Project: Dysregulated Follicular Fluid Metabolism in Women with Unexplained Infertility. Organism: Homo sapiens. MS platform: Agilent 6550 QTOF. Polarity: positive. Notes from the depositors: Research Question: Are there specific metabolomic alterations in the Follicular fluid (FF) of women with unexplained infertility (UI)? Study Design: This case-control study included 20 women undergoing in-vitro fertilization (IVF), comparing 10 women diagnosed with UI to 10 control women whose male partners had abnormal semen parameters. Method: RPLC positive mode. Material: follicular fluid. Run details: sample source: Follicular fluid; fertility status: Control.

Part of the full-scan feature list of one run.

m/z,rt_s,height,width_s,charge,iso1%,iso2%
837.613,893,1.9e3,45,-,-,-
834.748,897,1.5e4,230,-,-,-
782.717,897,8.9e3,239,-,-,-
881.828,897,6.0e3,221,-,-,-
780.702,897,5.7e3,233,1,56,-
918.839,897,5.2e3,223,-,-,-
165.089,897,3.9e3,272,-,-,-
935.876,897,3.1e3,201,-,-,-
858.745,897,2.0e3,83,-,-,-
772.657,902,4.3e3,84,-,-,-
920.853,902,4.2e3,208,1,59,-
546.395,902,3.9e3,267,-,-,-
305.155,902,2.9e3,243,-,-,-
770.706,902,2.2e3,165,-,-,-
604.436,902,2.1e3,51,-,-,-
821.736,905,7.8e3,242,-,-,-
642.561,905,2.9e3,78,-,-,-
283.173,905,2.3e3,175,-,-,-
755.689,905,2.1e3,47,-,-,-
340.390,905,1.9e3,37,-,-,-
638.651,910,1.5e4,239,-,-,-
825.767,910,1.2e4,230,-,-,-
492.401,910,9.6e3,260,1,34,-
835.751,910,9.1e3,245,-,-,-
934.870,910,5.0e3,218,-,-,-
936.886,910,4.1e3,214,1,57,-
946.864,910,2.5e3,161,-,-,-
395.360,910,2.4e3,122,-,-,-
628.494,910,2.4e3,192,-,-,-
854.730,910,2.3e3,144,-,-,-
784.721,910,2.0e3,153,-,-,-
922.869,914,3.3e3,201,-,-,-
686.618,914,3.2e3,233,-,-,-
435.275,918,3.1e3,237,-,-,-
798.738,918,2.9e3,208,-,-,-
652.662,918,2.3e3,137,-,-,-
329.156,918,2.1e3,87,-,-,-
179.106,918,1.8e3,50,-,-,-
786.664,922,6.0e3,100,-,-,-
625.637,922,3.6e3,207,-,-,-
882.829,922,2.2e3,108,-,-,-
111.080,922,1.9e3,33,-,-,-
422.381,927,4.2e3,252,-,-,-
600.465,927,2.4e3,214,-,-,-
864.721,927,2.1e3,33,-,-,-
468.386,927,2.0e3,110,-,-,-
892.825,930,8.9e3,223,-,-,-
466.405,930,3.9e3,252,-,-,-
504.339,930,2.6e3,175,-,-,-
772.649,935,4.1e3,141,-,-,-
990.934,935,2.4e3,177,-,-,-
614.530,935,2.2e3,67,-,-,-
618.451,935,1.9e3,75,-,-,-
849.767,939,1.3e4,226,-,-,-
861.767,939,4.3e3,219,-,-,-
193.121,939,2.6e3,190,-,-,-
622.613,939,2.1e3,75,-,-,-
951.908,939,2.0e3,67,-,-,-
863.783,943,1.0e4,223,-,-,-
639.654,943,7.4e3,239,-,-,-
239.147,943,3.8e3,237,-,-,-
940.816,943,3.5e3,200,1,65,-
243.173,943,2.3e3,199,-,-,-
714.584,947,6.4e3,228,-,-,-
297.194,947,6.2e3,250,-,-,-
866.737,947,3.1e3,223,-,-,-
948.886,947,3.0e3,190,-,-,-
554.458,947,2.1e3,88,-,-,-
866.808,952,1.2e4,223,1,52,-
594.596,952,8.6e3,264,-,-,-
798.672,952,4.2e3,219,-,-,-
833.735,952,2.7e3,179,-,-,-
976.809,952,1.9e3,58,-,-,-
596.603,955,9.8e3,225,-,-,-
847.751,955,4.9e3,230,-,-,-
822.462,955,2.4e3,174,-,-,-
688.567,955,2.4e3,112,-,-,-
105.069,955,2.2e3,123,-,-,-
349.180,955,2.2e3,101,-,-,-
752.670,955,2.0e3,71,-,-,-
837.767,960,1.4e4,233,-,-,-
854.800,960,3.9e3,221,-,-,-
510.433,960,3.0e3,242,-,-,-
590.420,960,2.3e3,170,-,-,-
706.433,960,2.2e3,54,-,-,-
938.808,960,2.2e3,145,-,-,-
662.478,960,2.2e3,147,-,-,-
958.871,960,1.9e3,100,-,-,-
808.733,963,1.5e4,233,-,-,-
770.643,963,6.3e3,232,1,53,-
741.674,963,6.2e3,236,-,-,-
744.637,963,4.3e3,268,-,-,-
962.903,963,3.5e3,215,-,-,-
217.104,963,2.7e3,183,-,-,-
634.376,963,2.7e3,226,-,-,-
694.490,963,2.6e3,219,-,-,-
944.845,963,2.6e3,179,-,-,-
595.597,963,2.1e3,153,-,-,-
885.757,963,2.1e3,96,-,-,-
574.424,963,2.0e3,60,-,-,-
764.669,963,2.0e3,33,-,-,-
443.332,963,1.9e3,42,-,-,-
865.798,968,1.2e4,219,-,-,-
784.659,968,9.3e3,242,-,-,-
249.183,968,9.3e3,258,-,-,-
860.763,968,7.2e3,223,-,-,-
116.106,968,5.0e3,235,-,-,-
870.737,968,3.7e3,245,1,61,-
960.887,968,2.9e3,197,-,-,-
658.514,968,2.5e3,185,-,-,-
976.918,968,2.3e3,162,-,-,-
858.662,968,2.3e3,133,-,-,-
209.152,968,2.2e3,64,-,-,-
240.179,968,2.2e3,97,-,-,-
624.634,972,7.4e3,218,-,-,-
327.204,972,5.6e3,270,-,-,-
908.854,972,5.5e3,221,-,-,-
328.229,972,5.5e3,247,-,-,-
722.519,972,4.7e3,211,1,52,-
648.391,972,3.5e3,243,-,-,-
826.703,972,3.4e3,187,-,-,-
880.823,977,1.2e4,233,-,-,-
360.320,977,7.6e3,251,-,-,-
297.214,977,7.2e3,290,-,-,-
756.630,977,7.1e3,228,-,-,-
891.814,977,6.7e3,226,-,-,-
826.769,977,4.3e3,226,-,-,-
840.784,977,3.7e3,214,-,-,-
165.126,977,3.1e3,247,-,-,-
919.843,977,3.1e3,197,-,-,-
416.282,977,3.0e3,237,-,-,-
942.827,977,2.8e3,194,-,-,-
702.556,977,2.6e3,153,-,-,-
352.231,977,2.3e3,186,-,-,-
648.461,977,2.3e3,138,-,-,-
868.814,977,2.2e3,164,-,-,-
554.555,977,2.1e3,31,-,-,-
601.552,977,1.8e3,37,-,-,-
710.513,980,7.4e3,251,-,-,-
728.600,980,7.3e3,228,-,-,-
806.717,980,7.1e3,233,-,-,-
526.428,980,2.8e3,248,-,-,-
767.690,980,2.7e3,216,-,-,-
343.258,980,1.9e3,56,-,-,-
149.095,986,4.0e3,236,-,-,-
743.620,986,3.9e3,150,-,-,-
570.453,986,2.7e3,242,-,-,-
742.672,986,2.2e3,33,-,-,-
355.281,986,2.2e3,56,-,-,-
280.160,986,2.0e3,39,-,-,-
311.231,989,1.1e4,283,1,24,-
700.567,989,4.9e3,232,-,-,-
284.205,989,4.9e3,243,-,-,-
128.106,989,4.2e3,228,-,-,-
597.606,989,4.1e3,218,-,-,-
540.443,989,3.8e3,265,-,-,-
716.532,989,3.5e3,217,-,-,-
475.293,989,2.8e3,254,-,-,-
524.452,989,2.7e3,225,-,-,-
378.355,989,2.7e3,162,-,-,-
395.360,989,2.2e3,55,-,-,-
646.449,989,1.9e3,30,-,-,-
193.157,989,1.8e3,45,-,-,-
434.272,994,1.2e4,253,-,-,-
408.365,994,8.4e3,203,-,-,-
614.566,994,7.6e3,245,-,-,-
452.391,994,6.1e3,242,-,-,-
492.313,994,5.7e3,260,-,-,-
364.339,994,5.6e3,174,-,-,-
420.256,994,5.4e3,260,-,-,-
496.417,994,5.1e3,251,-,-,-
436.394,994,4.6e3,238,-,-,-
575.093,994,4.5e3,248,-,-,-
450.355,994,4.0e3,237,-,-,-
540.534,994,3.9e3,254,-,-,-
392.370,994,3.9e3,199,-,-,-
372.254,994,3.8e3,260,-,-,-
506.331,994,3.8e3,242,-,-,-
513.353,994,3.5e3,21,-,-,-
480.421,994,3.4e3,235,-,-,-
672.530,994,3.3e3,225,-,-,-
453.398,994,3.2e3,221,-,-,-
478.299,994,2.9e3,241,-,-,-
512.499,994,2.8e3,248,-,-,-
406.277,994,2.7e3,247,-,-,-
626.568,994,2.7e3,228,-,-,-
598.537,994,2.4e3,47,-,-,-
632.430,994,2.3e3,60,-,-,-
734.407,994,2.3e3,26,-,-,-
352.318,994,2.2e3,26,-,-,-
604.436,994,2.2e3,54,-,-,-
476.301,994,1.8e3,72,-,-,-
516.422,997,1.2e4,262,-,-,-
279.157,997,1.1e4,278,-,-,-
298.201,997,1.1e4,260,1,27,-
130.158,997,9.9e3,247,-,-,-
545.456,997,7.0e3,262,-,-,-
251.126,997,6.3e3,280,-,-,-
550.624,997,5.5e3,262,-,-,-
376.199,997,5.0e3,247,-,-,-
